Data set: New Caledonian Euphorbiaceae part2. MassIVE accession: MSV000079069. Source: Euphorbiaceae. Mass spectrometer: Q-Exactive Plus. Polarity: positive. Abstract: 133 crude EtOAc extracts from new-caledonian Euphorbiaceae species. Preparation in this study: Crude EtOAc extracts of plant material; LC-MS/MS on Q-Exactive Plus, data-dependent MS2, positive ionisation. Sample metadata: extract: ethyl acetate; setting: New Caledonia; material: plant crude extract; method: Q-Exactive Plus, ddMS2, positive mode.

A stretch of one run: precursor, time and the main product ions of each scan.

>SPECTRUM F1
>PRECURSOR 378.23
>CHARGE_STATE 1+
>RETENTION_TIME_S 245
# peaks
m/z:93.0315 intensity:18
m/z:149.0573 intensity:25
m/z:150.0651 intensity:59
m/z:179.0677 intensity:100
m/z:180.0711 intensity:17
m/z:205.1196 intensity:20
m/z:231.1353 intensity:39
m/z:317.1723 intensity:18
m/z:345.2033 intensity:24
m/z:378.2325 intensity:52
$$$$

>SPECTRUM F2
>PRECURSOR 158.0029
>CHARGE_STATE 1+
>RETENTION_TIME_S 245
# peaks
m/z:55.9351 intensity:22
m/z:78.9976 intensity:20
m/z:97.0080 intensity:25
m/z:106.9923 intensity:100
m/z:115.9643 intensity:14
m/z:117.9597 intensity:11
m/z:125.0027 intensity:80
m/z:128.9509 intensity:32
m/z:135.9454 intensity:16
m/z:146.9612 intensity:6
$$$$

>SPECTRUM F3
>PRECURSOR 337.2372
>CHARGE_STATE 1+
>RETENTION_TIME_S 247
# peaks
m/z:69.0705 intensity:65
m/z:81.0704 intensity:68
m/z:93.0702 intensity:65
m/z:95.0859 intensity:95
m/z:107.0856 intensity:82
m/z:109.1013 intensity:84
m/z:121.1013 intensity:83
m/z:123.1170 intensity:68
m/z:135.0803 intensity:100
m/z:136.0836 intensity:64
$$$$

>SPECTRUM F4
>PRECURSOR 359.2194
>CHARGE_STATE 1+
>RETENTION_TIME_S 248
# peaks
m/z:119.0468 intensity:10
m/z:159.0781 intensity:8
m/z:177.0890 intensity:8
m/z:187.1098 intensity:11
m/z:231.1357 intensity:10
m/z:240.2318 intensity:8
m/z:273.1823 intensity:14
m/z:283.1664 intensity:55
m/z:341.2086 intensity:19
m/z:359.2191 intensity:100
$$$$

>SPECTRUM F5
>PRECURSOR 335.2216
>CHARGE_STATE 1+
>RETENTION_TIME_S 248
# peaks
m/z:95.0859 intensity:16
m/z:107.0858 intensity:29
m/z:119.0856 intensity:17
m/z:121.1013 intensity:29
m/z:135.0804 intensity:100
m/z:136.0838 intensity:16
m/z:145.1011 intensity:24
m/z:149.0960 intensity:28
m/z:153.0909 intensity:17
m/z:163.1115 intensity:22
$$$$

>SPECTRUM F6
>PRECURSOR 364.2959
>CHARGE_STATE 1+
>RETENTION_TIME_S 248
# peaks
m/z:69.0704 intensity:10
m/z:84.0812 intensity:23
m/z:98.0968 intensity:45
m/z:140.1181 intensity:36
m/z:194.1651 intensity:18
m/z:196.1809 intensity:12
m/z:208.1807 intensity:100
m/z:222.1964 intensity:8
m/z:264.2433 intensity:12
m/z:332.2688 intensity:16
$$$$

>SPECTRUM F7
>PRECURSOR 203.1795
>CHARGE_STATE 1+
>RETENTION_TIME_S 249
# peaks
m/z:81.0703 intensity:22
m/z:84.9601 intensity:21
m/z:95.0858 intensity:58
m/z:107.0858 intensity:34
m/z:109.1013 intensity:37
m/z:121.1012 intensity:22
m/z:133.1011 intensity:24
m/z:147.1166 intensity:46
m/z:161.1323 intensity:21
m/z:203.1793 intensity:100
$$$$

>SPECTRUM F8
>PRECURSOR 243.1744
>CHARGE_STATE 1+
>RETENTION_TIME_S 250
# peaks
m/z:95.0858 intensity:68
m/z:105.0701 intensity:67
m/z:119.0856 intensity:72
m/z:145.1010 intensity:77
m/z:147.1166 intensity:87
m/z:159.1167 intensity:97
m/z:173.1323 intensity:95
m/z:187.1479 intensity:71
m/z:201.1635 intensity:52
m/z:243.1740 intensity:100
$$$$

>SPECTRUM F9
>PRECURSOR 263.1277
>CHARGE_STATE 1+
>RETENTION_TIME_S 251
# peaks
m/z:175.1121 intensity:13
m/z:185.0959 intensity:100
m/z:186.0996 intensity:10
m/z:187.0753 intensity:28
m/z:199.1116 intensity:50
m/z:203.1066 intensity:28
m/z:209.0959 intensity:34
m/z:227.1064 intensity:88
m/z:228.1095 intensity:12
m/z:263.1273 intensity:57
$$$$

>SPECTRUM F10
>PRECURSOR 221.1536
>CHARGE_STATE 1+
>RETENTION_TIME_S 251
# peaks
m/z:79.0547 intensity:36
m/z:81.0703 intensity:56
m/z:93.0702 intensity:100
m/z:95.0495 intensity:66
m/z:95.0859 intensity:37
m/z:105.0701 intensity:38
m/z:107.0857 intensity:86
m/z:119.0856 intensity:42
m/z:161.1324 intensity:61
m/z:221.1533 intensity:84
$$$$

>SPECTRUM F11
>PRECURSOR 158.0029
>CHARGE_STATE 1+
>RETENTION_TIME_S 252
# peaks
m/z:55.9351 intensity:22
m/z:78.9975 intensity:20
m/z:97.0079 intensity:25
m/z:106.9922 intensity:100
m/z:115.9642 intensity:18
m/z:117.9596 intensity:14
m/z:125.0025 intensity:87
m/z:128.9507 intensity:29
m/z:135.9452 intensity:15
m/z:146.9612 intensity:7
$$$$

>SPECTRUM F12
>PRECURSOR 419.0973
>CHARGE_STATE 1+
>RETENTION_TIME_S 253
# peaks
m/z:343.0449 intensity:5
m/z:346.0311 intensity:4
m/z:361.0545 intensity:5
m/z:371.0385 intensity:8
m/z:374.0253 intensity:4
m/z:375.0705 intensity:25
m/z:389.0497 intensity:100
m/z:390.0532 intensity:12
m/z:404.0730 intensity:29
m/z:419.0976 intensity:5
$$$$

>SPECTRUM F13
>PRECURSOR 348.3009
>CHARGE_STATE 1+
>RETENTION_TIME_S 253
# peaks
m/z:60.0563 intensity:100
m/z:69.0704 intensity:24
m/z:72.0562 intensity:11
m/z:81.0703 intensity:47
m/z:93.0702 intensity:20
m/z:95.0858 intensity:11
m/z:135.1167 intensity:14
m/z:194.1650 intensity:31
m/z:196.1807 intensity:12
m/z:348.3006 intensity:12
$$$$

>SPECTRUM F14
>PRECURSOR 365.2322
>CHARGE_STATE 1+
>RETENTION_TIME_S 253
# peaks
m/z:207.1380 intensity:6
m/z:249.1483 intensity:40
m/z:301.2161 intensity:36
m/z:303.2316 intensity:55
m/z:304.2350 intensity:8
m/z:319.2264 intensity:17
m/z:329.2112 intensity:6
m/z:347.2214 intensity:100
m/z:348.2249 intensity:16
m/z:365.2320 intensity:8
$$$$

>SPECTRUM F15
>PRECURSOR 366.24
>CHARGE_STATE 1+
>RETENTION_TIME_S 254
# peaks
m/z:249.1485 intensity:53
m/z:250.1518 intensity:17
m/z:301.2161 intensity:39
m/z:302.2194 intensity:20
m/z:303.2317 intensity:64
m/z:304.2351 intensity:31
m/z:319.2266 intensity:21
m/z:320.2301 intensity:9
m/z:347.2216 intensity:100
m/z:348.2249 intensity:57
$$$$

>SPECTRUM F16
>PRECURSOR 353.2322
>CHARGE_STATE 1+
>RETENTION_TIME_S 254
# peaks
m/z:69.0705 intensity:74
m/z:81.0704 intensity:63
m/z:95.0859 intensity:51
m/z:99.0445 intensity:64
m/z:107.0858 intensity:63
m/z:109.1015 intensity:79
m/z:119.0859 intensity:67
m/z:121.1014 intensity:100
m/z:145.1012 intensity:59
m/z:147.1168 intensity:62
$$$$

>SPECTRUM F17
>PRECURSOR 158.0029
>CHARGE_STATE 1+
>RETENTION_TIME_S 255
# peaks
m/z:55.9351 intensity:21
m/z:78.9976 intensity:19
m/z:97.0080 intensity:26
m/z:106.9922 intensity:100
m/z:115.9643 intensity:16
m/z:117.9597 intensity:12
m/z:125.0027 intensity:84
m/z:128.9509 intensity:29
m/z:135.9454 intensity:14
m/z:146.9613 intensity:7
$$$$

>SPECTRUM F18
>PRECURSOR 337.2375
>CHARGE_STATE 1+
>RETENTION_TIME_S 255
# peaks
m/z:69.0705 intensity:83
m/z:81.0704 intensity:71
m/z:85.0652 intensity:55
m/z:93.0703 intensity:58
m/z:95.0859 intensity:99
m/z:97.0653 intensity:56
m/z:107.0858 intensity:98
m/z:109.1015 intensity:74
m/z:119.0860 intensity:56
m/z:121.1015 intensity:100
$$$$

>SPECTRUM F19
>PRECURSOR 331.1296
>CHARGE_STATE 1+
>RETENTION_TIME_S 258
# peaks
m/z:191.0705 intensity:6
m/z:247.0712 intensity:50
m/z:257.1170 intensity:5
m/z:274.0945 intensity:6
m/z:275.0657 intensity:7
m/z:302.0891 intensity:10
m/z:303.0972 intensity:11
m/z:303.1331 intensity:100
m/z:304.1357 intensity:11
m/z:331.1285 intensity:80
$$$$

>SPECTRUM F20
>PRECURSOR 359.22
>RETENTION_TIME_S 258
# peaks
m/z:74.0606 intensity:2
m/z:299.1608 intensity:4
m/z:313.0337 intensity:6
m/z:328.0576 intensity:21
m/z:329.0282 intensity:7
m/z:329.0625 intensity:3
m/z:343.0449 intensity:3
m/z:344.0521 intensity:36
m/z:345.0552 intensity:4
m/z:359.2189 intensity:100
$$$$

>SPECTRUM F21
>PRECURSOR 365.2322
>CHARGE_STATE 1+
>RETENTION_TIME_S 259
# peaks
m/z:263.1639 intensity:20
m/z:301.2160 intensity:33
m/z:302.2193 intensity:4
m/z:303.2316 intensity:100
m/z:304.2350 intensity:13
m/z:319.2267 intensity:4
m/z:347.2214 intensity:37
m/z:348.2250 intensity:5
m/z:365.2322 intensity:6
$$$$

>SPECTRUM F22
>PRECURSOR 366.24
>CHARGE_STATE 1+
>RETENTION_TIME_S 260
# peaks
m/z:263.1639 intensity:24
m/z:264.1674 intensity:8
m/z:301.2161 intensity:34
m/z:302.2193 intensity:17
m/z:303.2317 intensity:100
m/z:304.2350 intensity:54
m/z:305.2383 intensity:4
m/z:319.2265 intensity:4
m/z:347.2215 intensity:36
m/z:348.2249 intensity:21
$$$$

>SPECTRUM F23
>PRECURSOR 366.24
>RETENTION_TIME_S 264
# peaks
m/z:60.0563 intensity:13
m/z:81.0704 intensity:6
m/z:196.1446 intensity:9
m/z:197.1479 intensity:9
m/z:319.2267 intensity:31
m/z:320.2302 intensity:16
m/z:333.2725 intensity:21
m/z:347.2216 intensity:100
m/z:348.2249 intensity:57
m/z:349.2273 intensity:6
$$$$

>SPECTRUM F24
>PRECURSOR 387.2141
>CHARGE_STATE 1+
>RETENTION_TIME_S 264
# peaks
m/z:69.0705 intensity:4
m/z:81.0704 intensity:3
m/z:95.0862 intensity:3
m/z:132.0813 intensity:5
m/z:197.9696 intensity:2
m/z:233.0933 intensity:4
m/z:277.1081 intensity:4
m/z:305.1288 intensity:3
m/z:384.2999 intensity:2
m/z:387.2140 intensity:100
$$$$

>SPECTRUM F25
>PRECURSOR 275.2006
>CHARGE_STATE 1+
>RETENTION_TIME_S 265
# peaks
m/z:81.0704 intensity:64
m/z:93.0703 intensity:55
m/z:95.0859 intensity:56
m/z:105.0701 intensity:90
m/z:107.0494 intensity:61
m/z:107.0858 intensity:64
m/z:119.0857 intensity:79
m/z:133.1012 intensity:85
m/z:147.1168 intensity:77
m/z:275.2002 intensity:100
$$$$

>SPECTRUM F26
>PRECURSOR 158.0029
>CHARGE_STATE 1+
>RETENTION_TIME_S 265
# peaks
m/z:55.9351 intensity:19
m/z:74.9381 intensity:7
m/z:78.9976 intensity:21
m/z:97.0080 intensity:24
m/z:106.9923 intensity:100
m/z:115.9643 intensity:20
m/z:117.9597 intensity:15
m/z:125.0027 intensity:78
m/z:128.9509 intensity:24
m/z:135.9454 intensity:12
$$$$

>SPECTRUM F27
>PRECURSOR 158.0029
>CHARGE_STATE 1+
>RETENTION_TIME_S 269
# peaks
m/z:55.9351 intensity:19
m/z:74.9381 intensity:9
m/z:78.9975 intensity:19
m/z:97.0079 intensity:27
m/z:106.9922 intensity:100
m/z:115.9643 intensity:25
m/z:117.9597 intensity:17
m/z:125.0026 intensity:91
m/z:128.9508 intensity:26
m/z:135.9453 intensity:12
$$$$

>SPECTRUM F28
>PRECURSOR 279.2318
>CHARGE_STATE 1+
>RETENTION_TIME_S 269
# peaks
m/z:67.0548 intensity:73
m/z:69.0704 intensity:20
m/z:81.0703 intensity:100
m/z:93.0703 intensity:21
m/z:95.0859 intensity:100
m/z:107.0857 intensity:16
m/z:109.1014 intensity:49
m/z:121.1013 intensity:22
m/z:123.1170 intensity:22
m/z:149.0233 intensity:29
$$$$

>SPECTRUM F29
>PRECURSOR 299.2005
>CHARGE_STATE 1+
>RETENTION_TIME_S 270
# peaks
m/z:81.0704 intensity:34
m/z:95.0859 intensity:32
m/z:119.0857 intensity:46
m/z:131.0856 intensity:48
m/z:145.1011 intensity:94
m/z:159.1167 intensity:37
m/z:173.1324 intensity:35
m/z:197.1317 intensity:32
m/z:281.1898 intensity:43
m/z:299.2003 intensity:100
$$$$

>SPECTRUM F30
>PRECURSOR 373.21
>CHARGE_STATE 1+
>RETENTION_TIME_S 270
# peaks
m/z:121.0286 intensity:13
m/z:175.0062 intensity:5
m/z:191.0010 intensity:11
m/z:203.0377 intensity:9
m/z:217.0523 intensity:5
m/z:294.9548 intensity:12
m/z:337.2343 intensity:68
m/z:343.0812 intensity:100
m/z:344.0852 intensity:16
m/z:358.1046 intensity:16
$$$$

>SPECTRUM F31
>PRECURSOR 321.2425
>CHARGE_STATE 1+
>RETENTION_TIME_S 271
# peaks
m/z:69.0705 intensity:63
m/z:81.0703 intensity:79
m/z:93.0703 intensity:57
m/z:95.0859 intensity:100
m/z:107.0858 intensity:87
m/z:109.1015 intensity:86
m/z:121.1014 intensity:72
m/z:123.1171 intensity:73
m/z:135.1169 intensity:59
m/z:292.0964 intensity:57
$$$$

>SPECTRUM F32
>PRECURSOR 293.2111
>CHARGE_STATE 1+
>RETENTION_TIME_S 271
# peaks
m/z:69.0705 intensity:44
m/z:71.0861 intensity:87
m/z:81.0704 intensity:45
m/z:93.0703 intensity:55
m/z:95.0495 intensity:47
m/z:95.0859 intensity:50
m/z:107.0494 intensity:49
m/z:151.1117 intensity:100
m/z:163.1117 intensity:57
m/z:177.1272 intensity:48
$$$$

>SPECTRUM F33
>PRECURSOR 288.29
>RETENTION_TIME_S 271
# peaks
m/z:57.0705 intensity:15
m/z:70.0657 intensity:7
m/z:71.0861 intensity:12
m/z:81.0703 intensity:7
m/z:85.1016 intensity:6
m/z:88.0761 intensity:28
m/z:95.0859 intensity:8
m/z:106.0865 intensity:66
m/z:109.1014 intensity:5
m/z:288.2892 intensity:100
$$$$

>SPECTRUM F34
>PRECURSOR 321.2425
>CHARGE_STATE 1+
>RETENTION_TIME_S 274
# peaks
m/z:69.0704 intensity:65
m/z:81.0704 intensity:74
m/z:93.0702 intensity:45
m/z:95.0859 intensity:100
m/z:107.0858 intensity:71
m/z:109.1015 intensity:75
m/z:121.1013 intensity:70
m/z:123.1170 intensity:67
m/z:135.1167 intensity:45
m/z:149.1323 intensity:40
$$$$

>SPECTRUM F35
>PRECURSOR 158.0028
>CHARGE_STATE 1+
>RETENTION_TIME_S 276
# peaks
m/z:55.9351 intensity:17
m/z:74.9381 intensity:8
m/z:78.9976 intensity:20
m/z:97.0080 intensity:27
m/z:106.9923 intensity:100
m/z:115.9643 intensity:20
m/z:117.9597 intensity:16
m/z:125.0026 intensity:89
m/z:128.9508 intensity:24
m/z:135.9454 intensity:11
$$$$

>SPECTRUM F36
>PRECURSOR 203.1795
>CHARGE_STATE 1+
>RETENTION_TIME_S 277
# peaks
m/z:81.0703 intensity:27
m/z:84.9601 intensity:38
m/z:95.0859 intensity:65
m/z:105.0702 intensity:28
m/z:107.0858 intensity:35
m/z:109.1015 intensity:46
m/z:119.0856 intensity:29
m/z:133.1012 intensity:33
m/z:147.1167 intensity:61
m/z:203.1794 intensity:100
$$$$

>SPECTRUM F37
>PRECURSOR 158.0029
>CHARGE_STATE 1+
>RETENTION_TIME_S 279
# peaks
m/z:55.9351 intensity:17
m/z:74.9380 intensity:9
m/z:78.9975 intensity:20
m/z:97.0079 intensity:29
m/z:106.9922 intensity:100
m/z:115.9642 intensity:22
m/z:117.9596 intensity:16
m/z:125.0026 intensity:93
m/z:128.9508 intensity:23
m/z:135.9453 intensity:10
$$$$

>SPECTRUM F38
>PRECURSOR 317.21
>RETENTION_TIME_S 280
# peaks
m/z:117.0701 intensity:31
m/z:121.1013 intensity:35
m/z:131.0855 intensity:32
m/z:135.1169 intensity:27
m/z:161.0597 intensity:53
m/z:175.0753 intensity:34
m/z:213.1637 intensity:44
m/z:231.1380 intensity:62
m/z:241.1584 intensity:32
m/z:259.1692 intensity:100
$$$$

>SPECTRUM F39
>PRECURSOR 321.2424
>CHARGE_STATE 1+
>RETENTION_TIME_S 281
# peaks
m/z:69.0705 intensity:74
m/z:81.0704 intensity:70
m/z:95.0860 intensity:100
m/z:107.0858 intensity:59
m/z:109.1015 intensity:74
m/z:119.0857 intensity:45
m/z:121.1014 intensity:65
m/z:123.1170 intensity:84
m/z:137.0961 intensity:58
m/z:161.1325 intensity:48
$$$$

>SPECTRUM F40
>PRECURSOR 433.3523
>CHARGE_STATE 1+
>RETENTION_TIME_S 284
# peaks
m/z:57.0705 intensity:59
m/z:67.0549 intensity:40
m/z:69.0704 intensity:40
m/z:81.0704 intensity:86
m/z:93.0702 intensity:37
m/z:95.0858 intensity:100
m/z:107.0860 intensity:46
m/z:109.1013 intensity:40
m/z:121.1012 intensity:53
m/z:149.1323 intensity:29
$$$$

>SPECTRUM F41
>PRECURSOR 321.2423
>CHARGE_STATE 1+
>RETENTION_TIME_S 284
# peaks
m/z:81.0704 intensity:33
m/z:95.0859 intensity:35
m/z:107.0858 intensity:37
m/z:109.1015 intensity:26
m/z:121.1014 intensity:33
m/z:123.1169 intensity:29
m/z:135.0805 intensity:100
m/z:149.0960 intensity:25
m/z:149.1324 intensity:32
m/z:321.2424 intensity:36
$$$$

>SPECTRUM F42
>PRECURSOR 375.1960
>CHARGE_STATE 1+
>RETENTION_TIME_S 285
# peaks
m/z:57.0706 intensity:13
m/z:155.0161 intensity:7
m/z:211.0785 intensity:25
m/z:212.0822 intensity:2
m/z:302.1332 intensity:3
m/z:319.1359 intensity:14
m/z:343.1718 intensity:12
m/z:358.1960 intensity:78
m/z:359.1992 intensity:12
m/z:375.1986 intensity:100
$$$$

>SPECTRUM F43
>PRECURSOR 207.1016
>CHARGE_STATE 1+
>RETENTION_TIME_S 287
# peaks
m/z:105.0701 intensity:3
m/z:115.9642 intensity:20
m/z:133.1010 intensity:7
m/z:133.9747 intensity:4
m/z:161.0959 intensity:100
m/z:162.0992 intensity:9
m/z:184.9690 intensity:9
m/z:189.0907 intensity:91
m/z:190.0940 intensity:9
m/z:207.1012 intensity:12
$$$$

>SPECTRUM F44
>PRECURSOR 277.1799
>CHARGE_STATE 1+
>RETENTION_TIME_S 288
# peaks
m/z:93.0702 intensity:15
m/z:95.0859 intensity:19
m/z:97.0651 intensity:100
m/z:107.0857 intensity:14
m/z:109.1015 intensity:31
m/z:123.0804 intensity:14
m/z:125.0598 intensity:60
m/z:151.1117 intensity:47
m/z:153.1275 intensity:14
m/z:164.1196 intensity:19
$$$$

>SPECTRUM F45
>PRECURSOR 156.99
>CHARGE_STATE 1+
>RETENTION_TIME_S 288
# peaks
m/z:74.9381 intensity:29
m/z:78.9975 intensity:17
m/z:92.9485 intensity:8
m/z:97.0079 intensity:30
m/z:106.9922 intensity:95
m/z:115.9642 intensity:96
m/z:125.0026 intensity:100
m/z:133.9746 intensity:15
$$$$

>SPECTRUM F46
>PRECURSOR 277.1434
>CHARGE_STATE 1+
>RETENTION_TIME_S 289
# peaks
m/z:97.0652 intensity:100
m/z:163.0752 intensity:30
m/z:171.0803 intensity:27
m/z:175.0751 intensity:27
m/z:187.0753 intensity:50
m/z:199.1117 intensity:73
m/z:213.1272 intensity:53
m/z:217.1223 intensity:36
m/z:223.1115 intensity:96
m/z:241.1222 intensity:99
$$$$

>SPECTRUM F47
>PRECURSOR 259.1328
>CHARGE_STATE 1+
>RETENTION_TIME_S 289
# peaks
m/z:97.0651 intensity:41
m/z:171.0803 intensity:23
m/z:175.0753 intensity:20
m/z:187.0753 intensity:31
m/z:199.1116 intensity:42
m/z:213.1272 intensity:38
m/z:217.1220 intensity:21
m/z:223.1115 intensity:100
m/z:226.0986 intensity:29
m/z:241.1220 intensity:70
$$$$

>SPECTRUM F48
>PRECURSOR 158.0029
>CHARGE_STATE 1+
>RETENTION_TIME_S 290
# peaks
m/z:55.9351 intensity:15
m/z:74.9381 intensity:9
m/z:78.9976 intensity:19
m/z:97.0080 intensity:28
m/z:106.9922 intensity:100
m/z:115.9643 intensity:25
m/z:117.9597 intensity:17
m/z:125.0026 intensity:92
m/z:128.9508 intensity:20
m/z:135.9454 intensity:10
$$$$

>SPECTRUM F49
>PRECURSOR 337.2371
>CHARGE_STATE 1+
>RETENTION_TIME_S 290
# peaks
m/z:69.0705 intensity:63
m/z:81.0704 intensity:36
m/z:83.0496 intensity:27
m/z:95.0859 intensity:35
m/z:97.0652 intensity:100
m/z:109.1014 intensity:26
m/z:121.1012 intensity:30
m/z:123.1170 intensity:57
m/z:137.1326 intensity:22
m/z:337.2367 intensity:91
$$$$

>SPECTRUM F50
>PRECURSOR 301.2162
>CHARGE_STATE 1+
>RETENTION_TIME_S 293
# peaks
m/z:119.0857 intensity:21
m/z:121.0649 intensity:74
m/z:121.1014 intensity:26
m/z:137.0961 intensity:25
m/z:227.1429 intensity:100
m/z:243.1743 intensity:79
m/z:245.1533 intensity:30
m/z:265.1950 intensity:37
m/z:283.2054 intensity:58
m/z:301.2161 intensity:55
$$$$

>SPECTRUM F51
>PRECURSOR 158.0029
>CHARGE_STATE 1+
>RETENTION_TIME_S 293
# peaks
m/z:55.9351 intensity:15
m/z:74.9380 intensity:10
m/z:78.9975 intensity:20
m/z:97.0079 intensity:28
m/z:106.9922 intensity:100
m/z:115.9643 intensity:26
m/z:117.9597 intensity:21
m/z:125.0026 intensity:91
m/z:128.9508 intensity:21
m/z:135.9453 intensity:10
$$$$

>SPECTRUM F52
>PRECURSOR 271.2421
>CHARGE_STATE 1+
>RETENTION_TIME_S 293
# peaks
m/z:69.0704 intensity:34
m/z:81.0704 intensity:65
m/z:95.0859 intensity:63
m/z:107.0858 intensity:41
m/z:109.1014 intensity:43
m/z:121.1013 intensity:35
m/z:147.1167 intensity:47
m/z:161.1324 intensity:44
m/z:215.1793 intensity:36
m/z:271.2417 intensity:100
$$$$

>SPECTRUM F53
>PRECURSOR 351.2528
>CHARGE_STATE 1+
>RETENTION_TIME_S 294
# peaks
m/z:81.0703 intensity:66
m/z:93.0702 intensity:87
m/z:95.0858 intensity:64
m/z:107.0858 intensity:63
m/z:119.0856 intensity:76
m/z:121.1013 intensity:64
m/z:133.1012 intensity:87
m/z:135.1168 intensity:81
m/z:147.1167 intensity:84
m/z:259.2053 intensity:100
$$$$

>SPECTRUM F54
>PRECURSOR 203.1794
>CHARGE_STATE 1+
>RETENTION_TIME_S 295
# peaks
m/z:81.0703 intensity:39
m/z:84.9601 intensity:30
m/z:95.0858 intensity:69
m/z:105.0701 intensity:35
m/z:107.0857 intensity:48
m/z:109.1013 intensity:47
m/z:121.1012 intensity:34
m/z:133.1011 intensity:37
m/z:147.1166 intensity:72
m/z:203.1792 intensity:100
$$$$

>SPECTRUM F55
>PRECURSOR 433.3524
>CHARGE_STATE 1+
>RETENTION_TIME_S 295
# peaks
m/z:57.0707 intensity:38
m/z:67.0548 intensity:54
m/z:69.0704 intensity:53
m/z:71.0860 intensity:41
m/z:81.0704 intensity:96
m/z:93.0702 intensity:62
m/z:95.0859 intensity:100
m/z:107.0858 intensity:50
m/z:121.1013 intensity:56
m/z:135.1167 intensity:36
$$$$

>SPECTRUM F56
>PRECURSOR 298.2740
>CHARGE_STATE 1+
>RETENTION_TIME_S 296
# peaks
m/z:67.0548 intensity:66
m/z:69.0705 intensity:50
m/z:79.0546 intensity:38
m/z:81.0704 intensity:74
m/z:83.0861 intensity:32
m/z:93.0703 intensity:37
m/z:95.0858 intensity:71
m/z:121.1011 intensity:31
m/z:250.2520 intensity:47
m/z:280.2631 intensity:100
$$$$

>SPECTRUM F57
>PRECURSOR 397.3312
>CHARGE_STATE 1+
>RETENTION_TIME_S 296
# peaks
m/z:57.0706 intensity:37
m/z:67.0548 intensity:46
m/z:69.0704 intensity:38
m/z:71.0861 intensity:36
m/z:81.0703 intensity:90
m/z:93.0703 intensity:41
m/z:95.0859 intensity:100
m/z:107.0857 intensity:37
m/z:109.1015 intensity:43
m/z:121.1012 intensity:47
$$$$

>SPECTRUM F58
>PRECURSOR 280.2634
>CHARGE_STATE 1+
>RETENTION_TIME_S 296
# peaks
m/z:55.0549 intensity:24
m/z:67.0548 intensity:72
m/z:69.0705 intensity:45
m/z:79.0546 intensity:29
m/z:81.0703 intensity:75
m/z:83.0860 intensity:29
m/z:93.0703 intensity:31
m/z:95.0858 intensity:73
m/z:109.1014 intensity:33
m/z:280.2630 intensity:100
$$$$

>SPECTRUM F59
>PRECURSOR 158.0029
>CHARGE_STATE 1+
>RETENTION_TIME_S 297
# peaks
m/z:55.9351 intensity:15
m/z:74.9380 intensity:10
m/z:78.9975 intensity:17
m/z:97.0079 intensity:30
m/z:106.9921 intensity:96
m/z:115.9642 intensity:28
m/z:117.9596 intensity:21
m/z:125.0025 intensity:100
m/z:128.9507 intensity:18
m/z:135.9452 intensity:10
$$$$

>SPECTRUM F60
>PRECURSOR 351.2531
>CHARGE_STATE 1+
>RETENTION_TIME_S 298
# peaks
m/z:93.0702 intensity:78
m/z:105.0701 intensity:60
m/z:107.0857 intensity:58
m/z:119.0856 intensity:71
m/z:121.1013 intensity:61
m/z:133.1012 intensity:90
m/z:135.1168 intensity:65
m/z:147.1167 intensity:94
m/z:161.1323 intensity:65
m/z:259.2054 intensity:100
$$$$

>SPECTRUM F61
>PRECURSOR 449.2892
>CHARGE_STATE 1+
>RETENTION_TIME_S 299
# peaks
m/z:389.2682 intensity:17
m/z:390.2713 intensity:3
m/z:403.2837 intensity:7
m/z:413.2681 intensity:12
m/z:431.2789 intensity:100
m/z:432.2822 intensity:22
$$$$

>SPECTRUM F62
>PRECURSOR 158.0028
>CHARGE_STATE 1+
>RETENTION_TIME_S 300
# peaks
m/z:55.9351 intensity:15
m/z:74.9380 intensity:11
m/z:78.9975 intensity:18
m/z:97.0079 intensity:30
m/z:106.9921 intensity:100
m/z:115.9642 intensity:31
m/z:117.9596 intensity:23
m/z:125.0025 intensity:98
m/z:128.9507 intensity:18
m/z:135.9453 intensity:10
$$$$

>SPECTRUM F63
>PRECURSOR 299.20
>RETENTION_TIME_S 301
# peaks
m/z:93.0702 intensity:73
m/z:105.0701 intensity:65
m/z:119.0856 intensity:89
m/z:131.0856 intensity:90
m/z:159.1167 intensity:63
m/z:173.1324 intensity:74
m/z:197.1324 intensity:63
m/z:257.1896 intensity:67
m/z:281.1899 intensity:78
m/z:299.2001 intensity:100
$$$$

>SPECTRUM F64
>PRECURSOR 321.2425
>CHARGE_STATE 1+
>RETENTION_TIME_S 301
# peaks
m/z:69.0704 intensity:48
m/z:81.0704 intensity:69
m/z:93.0703 intensity:50
m/z:95.0859 intensity:100
m/z:107.0857 intensity:62
m/z:109.1015 intensity:67
m/z:119.0858 intensity:55
m/z:121.1013 intensity:75
m/z:123.1168 intensity:63
m/z:135.1168 intensity:61
$$$$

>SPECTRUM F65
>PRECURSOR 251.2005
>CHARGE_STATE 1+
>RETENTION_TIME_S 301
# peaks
m/z:67.0548 intensity:91
m/z:79.0547 intensity:15
m/z:81.0704 intensity:100
m/z:93.0702 intensity:27
m/z:95.0859 intensity:66
m/z:107.0858 intensity:22
m/z:109.1014 intensity:28
m/z:121.1013 intensity:36
m/z:123.1169 intensity:19
m/z:135.1168 intensity:31
$$$$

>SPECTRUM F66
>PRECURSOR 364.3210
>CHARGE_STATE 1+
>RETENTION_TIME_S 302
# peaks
m/z:88.0762 intensity:7
m/z:91.0547 intensity:100
m/z:92.0580 intensity:4
m/z:102.0917 intensity:5
m/z:118.0865 intensity:6
m/z:242.2477 intensity:11
m/z:256.2634 intensity:51
m/z:257.2668 intensity:5
m/z:272.2582 intensity:33
m/z:364.3210 intensity:26
$$$$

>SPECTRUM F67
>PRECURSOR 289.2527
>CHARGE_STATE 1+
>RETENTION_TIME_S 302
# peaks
m/z:81.0704 intensity:35
m/z:95.0859 intensity:39
m/z:107.0858 intensity:28
m/z:109.1015 intensity:30
m/z:121.1013 intensity:18
m/z:123.1170 intensity:28
m/z:149.1325 intensity:47
m/z:163.1481 intensity:100
m/z:175.1480 intensity:15
m/z:289.2520 intensity:16
$$$$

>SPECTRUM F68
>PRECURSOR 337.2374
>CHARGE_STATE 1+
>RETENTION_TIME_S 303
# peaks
m/z:81.0703 intensity:31
m/z:85.0652 intensity:56
m/z:93.0703 intensity:50
m/z:95.0859 intensity:46
m/z:97.0651 intensity:65
m/z:107.0858 intensity:42
m/z:119.0856 intensity:47
m/z:121.1014 intensity:100
m/z:161.1325 intensity:47
m/z:165.0910 intensity:49
$$$$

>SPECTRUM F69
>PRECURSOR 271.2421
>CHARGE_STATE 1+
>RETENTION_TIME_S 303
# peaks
m/z:81.0704 intensity:31
m/z:95.0859 intensity:49
m/z:109.1014 intensity:85
m/z:121.1014 intensity:30
m/z:149.1325 intensity:37
m/z:161.1325 intensity:32
m/z:163.1480 intensity:50
m/z:175.1481 intensity:36
m/z:215.1793 intensity:31
m/z:271.2418 intensity:100
$$$$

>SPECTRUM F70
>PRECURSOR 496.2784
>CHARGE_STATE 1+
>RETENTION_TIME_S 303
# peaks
m/z:112.0372 intensity:10
m/z:308.1617 intensity:15
m/z:326.1725 intensity:29
m/z:327.1766 intensity:3
m/z:351.2026 intensity:6
m/z:397.2095 intensity:100
m/z:398.2128 intensity:18
m/z:496.2777 intensity:37
$$$$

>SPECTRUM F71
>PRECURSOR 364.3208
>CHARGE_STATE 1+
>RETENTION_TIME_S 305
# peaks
m/z:81.0703 intensity:5
m/z:88.0761 intensity:7
m/z:91.0546 intensity:100
m/z:102.0916 intensity:4
m/z:118.0864 intensity:6
m/z:242.2480 intensity:11
m/z:256.2632 intensity:49
m/z:257.2662 intensity:5
m/z:272.2581 intensity:34
m/z:364.3206 intensity:26
$$$$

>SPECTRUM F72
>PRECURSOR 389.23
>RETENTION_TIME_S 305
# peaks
m/z:69.0704 intensity:5
m/z:86.0604 intensity:4
m/z:89.0604 intensity:4
m/z:93.0702 intensity:4
m/z:95.0859 intensity:6
m/z:109.1014 intensity:3
m/z:120.0245 intensity:3
m/z:149.0230 intensity:3
m/z:254.1865 intensity:5
m/z:389.2294 intensity:100
$$$$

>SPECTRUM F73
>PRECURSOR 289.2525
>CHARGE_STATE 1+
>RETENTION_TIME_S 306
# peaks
m/z:81.0704 intensity:30
m/z:95.0859 intensity:28
m/z:107.0858 intensity:25
m/z:109.1015 intensity:28
m/z:121.1014 intensity:18
m/z:123.1169 intensity:24
m/z:135.1168 intensity:15
m/z:149.1325 intensity:42
m/z:163.1481 intensity:100
m/z:289.2522 intensity:16
$$$$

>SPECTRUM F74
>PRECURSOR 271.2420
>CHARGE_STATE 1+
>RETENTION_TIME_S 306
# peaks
m/z:81.0704 intensity:32
m/z:95.0859 intensity:41
m/z:109.1014 intensity:53
m/z:121.1013 intensity:31
m/z:149.1325 intensity:38
m/z:163.1480 intensity:32
m/z:175.1481 intensity:33
m/z:201.1636 intensity:31
m/z:215.1794 intensity:31
m/z:271.2418 intensity:100
$$$$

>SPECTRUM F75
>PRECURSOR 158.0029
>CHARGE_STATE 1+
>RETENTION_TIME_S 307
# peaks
m/z:55.9351 intensity:14
m/z:74.9381 intensity:13
m/z:78.9975 intensity:18
m/z:97.0079 intensity:31
m/z:106.9922 intensity:94
m/z:115.9643 intensity:36
m/z:117.9597 intensity:26
m/z:125.0026 intensity:100
m/z:128.9508 intensity:16
m/z:135.9454 intensity:8
$$$$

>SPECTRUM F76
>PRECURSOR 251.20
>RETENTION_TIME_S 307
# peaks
m/z:67.0548 intensity:88
m/z:79.0547 intensity:16
m/z:81.0704 intensity:100
m/z:93.0703 intensity:24
m/z:95.0859 intensity:65
m/z:107.0858 intensity:23
m/z:109.1015 intensity:33
m/z:121.1013 intensity:32
m/z:123.1169 intensity:19
m/z:135.1168 intensity:27
$$$$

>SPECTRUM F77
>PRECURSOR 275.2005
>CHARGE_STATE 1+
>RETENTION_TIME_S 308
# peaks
m/z:81.0703 intensity:42
m/z:93.0702 intensity:37
m/z:95.0859 intensity:44
m/z:105.0702 intensity:48
m/z:107.0857 intensity:34
m/z:119.0856 intensity:44
m/z:133.1012 intensity:46
m/z:145.1011 intensity:36
m/z:147.1168 intensity:63
m/z:275.2003 intensity:100
$$$$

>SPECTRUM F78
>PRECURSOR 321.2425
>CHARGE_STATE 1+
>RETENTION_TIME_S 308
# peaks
m/z:69.0704 intensity:73
m/z:81.0703 intensity:100
m/z:93.0703 intensity:76
m/z:95.0858 intensity:97
m/z:107.0859 intensity:73
m/z:109.1015 intensity:92
m/z:119.0856 intensity:52
m/z:121.1013 intensity:71
m/z:123.1170 intensity:51
m/z:135.1166 intensity:52
$$$$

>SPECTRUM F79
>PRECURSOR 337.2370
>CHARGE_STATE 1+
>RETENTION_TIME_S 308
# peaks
m/z:69.0705 intensity:49
m/z:81.0703 intensity:48
m/z:85.0652 intensity:43
m/z:93.0702 intensity:53
m/z:95.0859 intensity:62
m/z:97.0652 intensity:53
m/z:107.0855 intensity:60
m/z:119.0856 intensity:65
m/z:121.1012 intensity:100
m/z:133.1009 intensity:43
$$$$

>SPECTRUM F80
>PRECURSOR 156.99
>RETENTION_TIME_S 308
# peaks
m/z:74.9381 intensity:30
m/z:78.9975 intensity:13
m/z:92.9485 intensity:9
m/z:97.0079 intensity:23
m/z:106.9922 intensity:75
m/z:115.9642 intensity:100
m/z:125.0026 intensity:76
m/z:133.9746 intensity:18
$$$$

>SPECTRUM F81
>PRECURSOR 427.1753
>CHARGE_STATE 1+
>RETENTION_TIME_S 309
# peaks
m/z:177.0909 intensity:27
m/z:205.0857 intensity:21
m/z:309.1116 intensity:25
m/z:363.1588 intensity:100
m/z:364.1622 intensity:18
m/z:365.1743 intensity:40
m/z:373.1428 intensity:14
m/z:381.1691 intensity:32
m/z:391.1537 intensity:64
m/z:409.1641 intensity:59
$$$$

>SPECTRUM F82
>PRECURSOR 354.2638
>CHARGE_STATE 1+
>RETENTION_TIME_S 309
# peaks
m/z:81.0703 intensity:42
m/z:93.0703 intensity:39
m/z:95.0860 intensity:46
m/z:107.0858 intensity:40
m/z:109.1014 intensity:37
m/z:119.0854 intensity:37
m/z:121.1012 intensity:66
m/z:135.0804 intensity:100
m/z:147.1166 intensity:44
m/z:165.0910 intensity:34
$$$$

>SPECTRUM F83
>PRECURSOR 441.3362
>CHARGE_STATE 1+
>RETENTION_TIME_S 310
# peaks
m/z:69.0705 intensity:14
m/z:81.0703 intensity:68
m/z:83.0860 intensity:14
m/z:95.0859 intensity:98
m/z:109.1014 intensity:45
m/z:121.1014 intensity:17
m/z:123.1169 intensity:45
m/z:135.1168 intensity:14
m/z:137.1324 intensity:100
m/z:215.1428 intensity:17
$$$$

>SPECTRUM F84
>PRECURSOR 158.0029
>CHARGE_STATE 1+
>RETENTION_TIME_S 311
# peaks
m/z:55.9351 intensity:14
m/z:74.9381 intensity:13
m/z:78.9976 intensity:17
m/z:97.0080 intensity:31
m/z:106.9922 intensity:95
m/z:115.9643 intensity:36
m/z:117.9597 intensity:28
m/z:125.0026 intensity:100
m/z:128.9508 intensity:16
m/z:135.9454 intensity:9
$$$$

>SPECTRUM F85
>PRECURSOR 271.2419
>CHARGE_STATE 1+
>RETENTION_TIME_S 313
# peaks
m/z:81.0703 intensity:39
m/z:95.0858 intensity:68
m/z:109.1014 intensity:59
m/z:123.1169 intensity:40
m/z:147.1167 intensity:52
m/z:149.1324 intensity:39
m/z:161.1323 intensity:40
m/z:175.1479 intensity:42
m/z:215.1793 intensity:43
m/z:271.2416 intensity:100
$$$$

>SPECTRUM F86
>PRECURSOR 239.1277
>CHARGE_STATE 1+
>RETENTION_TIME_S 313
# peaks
m/z:161.0960 intensity:17
m/z:178.0987 intensity:9
m/z:179.1065 intensity:23
m/z:189.0908 intensity:16
m/z:193.1222 intensity:26
m/z:203.1064 intensity:11
m/z:206.0936 intensity:8
m/z:221.1170 intensity:100
m/z:222.1203 intensity:13
m/z:239.1273 intensity:15
$$$$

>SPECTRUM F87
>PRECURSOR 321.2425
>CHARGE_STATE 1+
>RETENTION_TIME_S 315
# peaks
m/z:69.0704 intensity:71
m/z:81.0704 intensity:100
m/z:93.0702 intensity:59
m/z:95.0859 intensity:97
m/z:107.0857 intensity:87
m/z:109.1014 intensity:81
m/z:119.0857 intensity:59
m/z:121.1013 intensity:77
m/z:133.1013 intensity:57
m/z:135.1167 intensity:57
$$$$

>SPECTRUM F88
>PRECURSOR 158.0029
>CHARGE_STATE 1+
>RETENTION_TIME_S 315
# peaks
m/z:55.9351 intensity:11
m/z:74.9380 intensity:13
m/z:76.9335 intensity:8
m/z:78.9975 intensity:17
m/z:97.0079 intensity:30
m/z:106.9922 intensity:91
m/z:115.9642 intensity:36
m/z:117.9596 intensity:26
m/z:125.0026 intensity:100
m/z:128.9508 intensity:15
$$$$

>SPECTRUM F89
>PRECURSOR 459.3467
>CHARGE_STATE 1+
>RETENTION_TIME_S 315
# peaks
m/z:95.0859 intensity:93
m/z:107.0856 intensity:81
m/z:109.1013 intensity:97
m/z:121.1014 intensity:100
m/z:133.1011 intensity:84
m/z:135.1169 intensity:67
m/z:147.1168 intensity:58
m/z:159.1166 intensity:50
m/z:161.1323 intensity:75
m/z:175.1482 intensity:62
$$$$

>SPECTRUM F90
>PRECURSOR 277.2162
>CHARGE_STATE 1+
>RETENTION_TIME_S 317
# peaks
m/z:67.0548 intensity:25
m/z:69.0705 intensity:17
m/z:79.0547 intensity:55
m/z:81.0704 intensity:36
m/z:93.0703 intensity:100
m/z:95.0859 intensity:27
m/z:107.0858 intensity:65
m/z:121.1013 intensity:63
m/z:135.1168 intensity:59
m/z:149.1325 intensity:22
$$$$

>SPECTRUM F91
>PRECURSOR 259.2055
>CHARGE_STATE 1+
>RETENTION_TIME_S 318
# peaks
m/z:105.0702 intensity:36
m/z:117.0701 intensity:40
m/z:119.0857 intensity:34
m/z:131.0856 intensity:41
m/z:133.1012 intensity:55
m/z:145.1013 intensity:39
m/z:159.1168 intensity:100
m/z:173.1325 intensity:70
m/z:185.1325 intensity:41
m/z:259.2054 intensity:40
$$$$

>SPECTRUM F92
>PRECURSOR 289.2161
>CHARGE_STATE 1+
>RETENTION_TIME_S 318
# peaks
m/z:63.9245 intensity:35
m/z:81.0704 intensity:63
m/z:93.0703 intensity:43
m/z:95.0859 intensity:74
m/z:107.0859 intensity:100
m/z:109.1015 intensity:59
m/z:119.0858 intensity:44
m/z:121.1014 intensity:54
m/z:133.1013 intensity:36
m/z:147.1170 intensity:45
$$$$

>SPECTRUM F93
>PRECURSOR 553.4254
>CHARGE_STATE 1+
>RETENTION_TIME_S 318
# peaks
m/z:67.0548 intensity:73
m/z:81.0704 intensity:97
m/z:95.0860 intensity:100
m/z:107.0859 intensity:54
m/z:109.1015 intensity:55
m/z:131.0858 intensity:52
m/z:133.1013 intensity:58
m/z:145.1011 intensity:77
m/z:159.1168 intensity:58
m/z:171.1167 intensity:57
$$$$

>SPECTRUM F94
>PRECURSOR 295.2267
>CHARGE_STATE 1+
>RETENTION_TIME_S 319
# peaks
m/z:67.0549 intensity:26
m/z:81.0704 intensity:39
m/z:83.0496 intensity:34
m/z:95.0859 intensity:45
m/z:109.1014 intensity:27
m/z:121.1014 intensity:27
m/z:133.1012 intensity:32
m/z:135.1169 intensity:27
m/z:249.2211 intensity:100
m/z:277.2161 intensity:46
$$$$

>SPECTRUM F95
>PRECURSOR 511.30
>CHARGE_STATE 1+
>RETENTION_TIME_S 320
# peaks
m/z:112.0348 intensity:13
m/z:308.1613 intensity:20
m/z:309.1650 intensity:7
m/z:326.1723 intensity:34
m/z:327.1757 intensity:14
m/z:351.2044 intensity:5
m/z:397.2096 intensity:100
m/z:398.2128 intensity:60
m/z:399.2162 intensity:6
m/z:511.2947 intensity:27
$$$$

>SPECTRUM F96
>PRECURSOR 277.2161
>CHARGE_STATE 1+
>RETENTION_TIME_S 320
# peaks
m/z:67.0548 intensity:28
m/z:69.0705 intensity:21
m/z:79.0547 intensity:52
m/z:81.0704 intensity:39
m/z:93.0703 intensity:100
m/z:95.0859 intensity:38
m/z:107.0858 intensity:61
m/z:121.1013 intensity:60
m/z:135.1168 intensity:60
m/z:149.1323 intensity:28
$$$$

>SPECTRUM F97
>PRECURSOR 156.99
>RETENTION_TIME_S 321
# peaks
m/z:74.9381 intensity:29
m/z:78.9976 intensity:9
m/z:92.9485 intensity:9
m/z:97.0080 intensity:18
m/z:106.9923 intensity:56
m/z:115.9643 intensity:100
m/z:125.0027 intensity:59
m/z:133.9747 intensity:17
$$$$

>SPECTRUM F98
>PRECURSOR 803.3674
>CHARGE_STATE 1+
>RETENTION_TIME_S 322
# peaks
m/z:403.1576 intensity:13
m/z:441.2092 intensity:18
m/z:503.2096 intensity:71
m/z:504.2133 intensity:9
m/z:541.2624 intensity:21
m/z:603.2621 intensity:100
m/z:604.2651 intensity:18
m/z:641.3114 intensity:6
m/z:703.3146 intensity:36
m/z:704.3171 intensity:10
$$$$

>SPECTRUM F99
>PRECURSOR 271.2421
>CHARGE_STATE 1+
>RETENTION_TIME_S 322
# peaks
m/z:81.0703 intensity:45
m/z:95.0859 intensity:56
m/z:107.0858 intensity:46
m/z:109.1014 intensity:49
m/z:123.1170 intensity:40
m/z:135.1168 intensity:43
m/z:147.1168 intensity:36
m/z:161.1323 intensity:39
m/z:215.1792 intensity:43
m/z:271.2415 intensity:100
$$$$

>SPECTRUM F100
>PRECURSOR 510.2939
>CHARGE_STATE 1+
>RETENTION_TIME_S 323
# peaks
m/z:64.0181 intensity:3
m/z:112.0371 intensity:10
m/z:308.1617 intensity:14
m/z:326.1723 intensity:28
m/z:327.1757 intensity:4
m/z:351.2042 intensity:7
m/z:397.2094 intensity:100
m/z:398.2126 intensity:16
m/z:510.2932 intensity:39
$$$$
